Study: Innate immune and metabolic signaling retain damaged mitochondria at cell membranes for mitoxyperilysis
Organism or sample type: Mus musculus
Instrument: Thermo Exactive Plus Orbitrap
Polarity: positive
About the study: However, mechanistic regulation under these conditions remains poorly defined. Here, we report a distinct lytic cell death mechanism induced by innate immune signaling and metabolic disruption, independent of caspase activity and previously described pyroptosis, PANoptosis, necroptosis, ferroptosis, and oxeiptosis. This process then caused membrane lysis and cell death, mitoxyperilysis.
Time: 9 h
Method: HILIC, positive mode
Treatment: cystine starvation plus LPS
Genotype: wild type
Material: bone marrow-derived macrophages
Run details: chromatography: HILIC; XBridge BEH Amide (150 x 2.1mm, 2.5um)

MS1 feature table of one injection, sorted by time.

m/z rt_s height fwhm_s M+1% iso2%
146.117 1076 1.2e6 9 - -
761.473 1076 1.1e6 52 - -
221.050 1076 8.5e5 9 - -
354.128 1076 7.0e5 9 - -
825.028 1076 3.9e5 20 56 -
242.074 1076 3.9e5 9 - -
660.479 1076 3.8e5 11 - -
269.043 1076 3.3e5 88 - -
105.003 1076 1.9e5 74 - -
724.033 1078 2.2e6 18 23 -
232.016 1078 1.5e6 16 - -
824.526 1078 1.3e6 16 16 -
168.099 1078 1.3e6 9 - -
783.524 1078 7.2e5 18 - -
638.971 1078 5.7e5 20 - -
701.480 1078 3.5e5 14 - -
159.996 1078 3.4e5 11 - -
784.025 1078 2.7e5 14 - -
84.123 1078 2.6e5 25 - -
62.982 1078 2.2e5 16 - -
238.045 1081 2.7e6 9 - -
670.041 1081 2.1e6 9 17 -
588.038 1081 2.1e6 9 - -
342.029 1081 1.8e6 9 - -
506.035 1081 1.7e6 9 - -
806.035 1081 1.7e6 18 22 -
888.038 1081 1.2e6 18 30 -
752.042 1081 8.1e5 9 - -
834.046 1081 6.5e5 7 - -
701.522 1081 4.4e5 18 - -
106.050 1081 4.3e5 16 - -
216.063 1081 4.1e5 9 - -
597.511 1081 3.2e5 29 - -
742.482 1081 2.8e5 20 - -
742.523 1083 8.6e5 11 - -
865.526 1083 6.3e5 18 67 -
104.964 1083 4.0e5 16 - -
749.490 1083 3.9e5 39 - -
351.920 1083 3.0e5 23 - -
813.995 1083 1.9e5 9 - -
165.139 1083 1.9e5 16 - -
304.160 1085 8.5e5 14 - -
160.133 1085 5.8e5 9 - -
386.163 1085 5.8e5 18 - -
86.096 1085 5.2e5 9 - -
632.171 1085 4.4e5 16 - -
831.994 1085 3.5e5 20 - -
182.115 1085 3.1e5 11 - -
155.042 1085 2.8e5 11 - -
667.988 1085 2.2e5 73 - -
341.030 1087 9.8e5 23 - -
260.196 1087 8.3e5 18 - -
282.178 1087 6.2e5 14 - -
885.522 1087 6.1e5 65 - -
587.038 1087 6.1e5 18 - -
550.169 1087 5.5e5 11 - -
505.036 1087 5.5e5 16 - -
843.977 1087 3.8e5 23 - -
714.173 1087 3.3e5 9 - -
708.989 1087 2.2e5 27 - -
104.981 1087 2.2e5 11 - -
384.072 1090 2.6e6 16 17 -
177.024 1090 1.4e6 20 - -
198.085 1090 1.4e6 16 - -
630.080 1090 1.3e6 11 21 -
548.079 1090 1.2e6 14 - -
466.075 1090 8.8e5 14 - -
302.069 1090 8.5e5 14 - -
468.166 1090 6.5e5 14 - -
259.027 1090 5.8e5 14 - -
91.622 1090 5.6e5 14 - -
423.033 1090 4.4e5 20 - -
268.951 1090 4.1e5 36 - -
669.042 1090 3.5e5 14 - -
176.103 1090 2.4e5 14 - -
153.063 1090 2.2e5 11 - -
293.244 1090 1.9e5 34 - -
248.061 1092 8.5e5 7 - -
412.066 1092 7.2e5 7 - -
712.083 1092 5.2e5 16 - -
104.964 1092 4.8e5 16 - -
794.084 1092 3.6e5 14 - -
751.043 1092 3.1e5 25 - -
649.991 1092 3.1e5 11 - -
626.985 1092 2.7e5 23 - -
886.023 1092 2.5e5 36 - -
833.046 1092 2.4e5 16 - -
876.087 1092 2.0e5 11 - -
89.968 1092 1.9e5 32 - -
790.977 1094 2.6e6 11 28 -
74.096 1094 1.7e6 20 - -
330.064 1094 5.6e5 9 - -
235.030 1094 2.8e5 9 - -
882.982 1094 2.5e5 14 - -
748.950 1094 2.3e5 25 - -
544.971 1096 2.7e6 9 - -
820.942 1096 2.6e6 9 - -
831.979 1096 2.2e6 11 21 -
142.938 1096 2.0e6 9 - -
872.979 1096 1.6e6 9 30 -
627.474 1096 1.4e6 11 - -
668.476 1096 1.3e6 14 43 -
709.477 1096 1.2e6 9 - -
750.477 1096 1.1e6 9 - -
279.055 1096 8.7e5 9 - -
791.479 1096 8.4e5 11 84 -
832.480 1096 7.0e5 9 66 -
545.473 1096 6.3e5 9 - -
386.046 1096 5.2e5 25 - -
301.037 1096 5.2e5 11 - -
465.044 1096 4.1e5 14 - -
383.041 1096 3.8e5 14 - -
257.074 1096 3.6e5 14 - -
790.936 1096 3.5e5 9 - -
688.505 1096 3.4e5 9 - -
877.009 1096 3.3e5 34 - -
123.055 1096 2.8e5 11 - -
793.053 1096 2.7e5 9 - -
248.919 1096 2.7e5 9 - -
526.987 1096 2.7e5 25 - -
565.502 1096 2.0e5 9 - -
711.050 1096 1.9e5 9 - -
430.010 1099 6.5e5 20 - -
615.997 1099 6.1e5 14 - -
780.001 1099 4.1e5 16 - -
533.996 1099 3.9e5 20 - -
697.999 1099 3.7e5 23 - -
547.047 1099 3.4e5 11 - -
647.504 1099 2.6e5 32 - -
363.035 1099 2.5e5 11 - -
76.479 1099 2.0e5 54 - -
789.990 1101 1.2e6 54 - -
871.993 1101 1.1e6 54 28 45
408.028 1101 8.0e5 16 - -
738.966 1101 6.9e5 57 - -
512.013 1101 4.5e5 14 - -
795.007 1101 3.6e5 39 - -
84.123 1101 2.9e5 29 - -
611.024 1101 2.7e5 11 - -
862.004 1101 2.5e5 11 - -
501.995 1101 2.3e5 39 - -
713.004 1101 2.2e5 20 - -
104.981 1101 2.2e5 11 - -
245.063 1101 2.1e5 16 - -
677.975 1103 9.2e5 45 - -
91.622 1103 6.5e5 25 - -
237.996 1103 5.3e5 9 - -
831.995 1103 3.4e5 9 - -
571.494 1103 3.0e5 9 - -
877.511 1103 3.0e5 23 - -
216.014 1103 2.4e5 9 - -
719.478 1103 2.4e5 27 - -
385.017 1103 2.3e5 11 - -
811.509 1103 2.1e5 20 - -
136.048 1106 6.0e5 16 - -
318.150 1106 5.9e5 9 - -
872.494 1106 4.9e5 61 62 -
626.485 1106 4.1e5 16 - -
435.083 1106 4.0e5 9 - -
482.157 1106 3.8e5 9 - -
762.517 1106 3.6e5 20 - -
612.495 1106 3.1e5 11 - -
529.023 1106 3.1e5 25 - -
564.159 1106 2.7e5 9 - -
365.016 1106 2.0e5 36 - -
101.096 1108 1.6e6 45 - -
60.045 1108 1.0e6 45 - -
666.986 1108 9.5e5 61 44 -
636.974 1108 7.9e5 27 - -
274.187 1108 6.4e5 14 - -
554.971 1108 5.2e5 48 - -
400.153 1108 4.2e5 9 - -
639.013 1108 3.6e5 27 - -
296.168 1108 3.3e5 11 - -
841.979 1108 3.0e5 39 - -
646.161 1108 1.9e5 11 - -
74.096 1110 1.9e6 16 - -
748.988 1110 1.3e6 61 - -
269.115 1110 8.3e5 34 - -
86.096 1110 6.7e5 7 - -
831.494 1110 4.2e5 52 - -
800.979 1110 3.8e5 18 - -
754.005 1110 2.8e5 16 - -
255.986 1110 2.8e5 29 - -
433.242 1110 2.4e5 66 - -
584.982 1112 1.8e6 52 - -
707.987 1112 8.1e5 66 61 -
272.005 1112 6.4e5 129 - -
678.476 1112 4.5e5 14 - -
556.968 1112 4.4e5 25 - -
187.062 1112 3.2e5 27 - -
515.315 1112 2.3e5 32 - -
474.465 1112 2.2e5 27 - -
666.948 1112 2.1e5 52 - -
871.951 1112 2.0e5 39 - -
283.018 1112 2.0e5 9 - -
830.005 1112 1.9e5 75 - -
567.988 1115 5.9e5 36 - -
346.040 1115 5.6e5 9 - -
305.000 1115 4.4e5 16 - -
596.474 1115 3.8e5 50 - -
326.982 1115 3.2e5 14 - -
368.022 1115 2.9e5 11 - -
408.985 1115 2.6e5 14 - -
680.514 1115 2.0e5 29 - -
543.982 1117 1.0e6 52 - -
790.492 1117 4.7e5 41 - -
649.991 1117 3.4e5 29 - -
84.123 1117 2.7e5 9 - -
760.478 1117 2.5e5 18 - -
105.997 1117 2.1e5 18 - -
247.954 1117 2.0e5 14 - -
595.973 1119 1.4e6 48 - -
269.112 1119 7.5e5 23 - -
718.976 1119 6.0e5 57 - -
759.977 1119 5.7e5 61 - -
491.966 1119 5.2e5 11 - -
316.048 1119 3.5e5 9 - -
585.985 1119 3.4e5 14 - -
90.639 1119 3.0e5 68 - -
606.965 1119 2.5e5 43 - -
447.019 1119 2.4e5 45 - -
625.983 1121 7.9e5 50 - -
846.024 1121 6.5e5 20 - -
234.046 1121 5.1e5 9 - -
398.051 1121 4.2e5 9 - -
819.976 1121 3.9e5 27 - -
212.064 1121 3.8e5 7 - -
253.974 1121 3.1e5 79 - -
349.120 1121 2.5e5 43 - -
493.945 1121 2.4e5 14 - -
89.968 1121 2.1e5 29 - -
514.699 1121 2.0e5 61 - -
663.986 1121 1.9e5 27 - -
96.308 1121 1.9e5 34 - -
140.068 1124 1.4e6 50 - -
749.990 1124 5.9e5 14 - -
827.992 1124 2.2e5 14 - -
654.968 1126 2.1e6 59 19 31
188.999 1126 2.0e6 98 - -
74.096 1126 2.0e6 18 - -
513.127 1126 5.1e5 59 - -
608.990 1126 3.4e5 48 - -
690.991 1126 3.2e5 61 - -
409.963 1126 2.9e5 45 - -
90.639 1126 2.7e5 16 - -
474.092 1126 2.4e5 14 - -
76.479 1126 2.3e5 18 - -
246.180 1128 1.2e6 11 - -
268.881 1128 8.2e5 59 - -
290.144 1128 7.3e5 14 - -
618.156 1128 6.3e5 9 - -
820.969 1128 5.8e5 29 - -
268.163 1128 5.5e5 14 - -
283.014 1128 4.9e5 34 - -
700.158 1128 4.9e5 11 - -
536.154 1128 4.2e5 14 - -
737.974 1128 4.1e5 29 - -
526.987 1128 3.9e5 20 - -
162.951 1128 3.5e5 68 - -
637.476 1128 3.1e5 25 - -
666.000 1128 2.8e5 16 - -
448.978 1128 2.2e5 64 - -
432.766 1128 2.1e5 73 - -
350.827 1128 1.9e5 27 - -
419.991 1128 1.8e5 14 - -
572.965 1130 2.6e6 79 16 30
454.150 1130 8.9e5 14 - -
372.147 1130 8.2e5 16 - -
746.999 1130 7.6e5 75 - -
585.483 1130 5.8e5 54 - -
797.137 1130 4.9e5 16 - -
576.111 1130 2.9e5 9 - -
513.971 1130 2.4e5 25 - -
469.127 1133 1.6e6 16 20 -
633.132 1133 1.3e6 14 23 -
387.124 1133 1.2e6 14 - -
551.131 1133 1.0e6 18 - -
715.135 1133 7.9e5 14 30 -
343.160 1133 6.7e5 11 - -
365.142 1133 6.3e5 14 - -
436.011 1133 6.2e5 122 - -
544.483 1133 3.7e5 32 - -
186.928 1133 3.2e5 86 - -
597.511 1133 2.6e5 27 - -
584.945 1133 1.9e5 18 - -
492.959 1135 1.2e6 59 - -
268.882 1135 7.6e5 25 - -
702.972 1135 5.6e5 36 - -
245.957 1135 3.6e5 61 - -
731.993 1135 3.3e5 27 - -
187.063 1135 3.0e5 57 - -
283.069 1135 2.0e5 14 - -
784.974 1137 5.1e5 32 - -
494.109 1137 2.9e5 45 - -
707.948 1137 1.8e5 23 - -
74.096 1139 2.5e6 11 - -
620.970 1139 5.5e5 36 - -
658.114 1139 2.8e5 18 - -
866.977 1139 2.6e5 27 - -
802.976 1139 2.0e5 14 - -
76.479 1139 2.0e5 14 - -
745.622 1139 1.9e5 104 - -
298.024 1139 1.9e5 20 - -
353.004 1142 2.2e6 190 - -
353.092 1142 6.7e5 18 - -
286.089 1142 5.7e5 14 - -
328.953 1142 5.0e5 52 - -
763.104 1142 4.7e5 11 - -
517.098 1142 4.2e5 14 - -
412.106 1142 3.5e5 41 - -
442.959 1142 3.3e5 68 - -
282.055 1142 2.9e5 9 - -
331.110 1144 1.0e6 18 - -
456.965 1144 7.0e5 57 - -
435.095 1144 6.0e5 16 - -
91.622 1144 5.1e5 64 - -
271.972 1144 3.6e5 50 - -
228.983 1144 1.9e5 66 - -
543.944 1144 1.8e5 27 - -
538.968 1146 6.6e5 50 - -
309.128 1146 4.3e5 20 - -
123.003 1146 2.7e5 34 - -
765.398 1146 2.4e5 7 - -
415.037 1146 2.1e5 18 - -
308.121 1146 2.0e5 18 - -
575.947 1146 1.8e5 29 - -
80.948 1149 1.5e6 29 - -
743.084 1149 6.8e5 11 104 -
750.409 1149 6.4e5 9 89 -
276.166 1149 6.0e5 16 - -
402.132 1149 3.9e5 16 - -
758.072 1149 3.3e5 9 - -
484.136 1149 2.8e5 16 - -
330.103 1149 2.3e5 45 - -
362.956 1149 2.2e5 20 - -
566.138 1149 2.1e5 9 - -
353.975 1149 1.8e5 25 - -
104.964 1151 4.6e5 45 - -
656.947 1151 4.1e5 52 - -
204.086 1151 3.4e5 18 - -
524.962 1151 3.0e5 45 - -
186.076 1151 2.7e5 14 - -
269.041 1151 2.4e5 14 - -
105.997 1151 2.2e5 14 - -
650.186 1153 6.2e5 9 29 -
546.202 1153 6.1e5 16 - -
689.499 1153 5.0e5 23 - -
320.130 1153 3.3e5 14 - -
597.929 1153 3.3e5 43 - -
298.148 1153 3.1e5 14 - -
222.097 1153 3.0e5 9 - -
271.077 1153 2.7e5 11 - -
632.001 1153 2.6e5 25 - -
470.876 1153 2.0e5 53 - -
292.959 1155 1.4e6 66 - -
648.499 1155 5.9e5 20 - -
360.956 1155 5.6e5 59 - -
566.496 1155 5.4e5 27 - -
227.113 1155 3.8e5 11 - -
812.503 1155 3.8e5 21 - -
467.996 1155 3.8e5 30 - -
249.095 1155 3.5e5 11 - -
525.454 1155 2.9e5 32 - -
214.021 1155 2.7e5 39 - -
167.154 1155 2.6e5 64 - -
280.953 1155 2.0e5 93 - -
400.009 1155 2.0e5 18 - -
385.993 1158 5.9e5 30 - -
105.021 1158 4.9e5 70 - -
167.979 1158 4.8e5 11 - -
550.000 1158 3.4e5 32 - -
236.003 1158 3.1e5 32 - -
62.982 1158 2.0e5 16 - -
303.990 1160 6.7e5 37 - -
607.498 1160 6.1e5 20 - -
178.024 1160 4.9e5 39 - -
771.501 1160 3.5e5 21 - -
607.456 1160 3.5e5 18 - -
525.495 1160 3.2e5 20 - -
333.125 1160 2.9e5 11 - -
202.969 1160 2.9e5 50 - -
415.128 1160 2.5e5 11 - -
364.046 1160 1.9e5 46 - -
148.935 1160 1.9e5 27 - -
649.001 1160 1.9e5 25 - -
617.985 1162 2.2e6 32 16 -
699.988 1162 1.7e6 34 15 -
781.990 1162 1.1e6 32 18 -
289.161 1162 7.9e5 11 - -
164.995 1162 4.3e5 62 - -
269.045 1162 3.7e5 55 - -
566.455 1162 2.8e5 25 - -
842.974 1162 2.8e5 16 - -
105.003 1162 2.7e5 25 - -
648.457 1162 2.6e5 18 - -
620.134 1162 2.2e5 11 - -
326.982 1162 2.2e5 11 - -
714.003 1162 2.1e5 34 - -
366.974 1162 2.1e5 43 - -
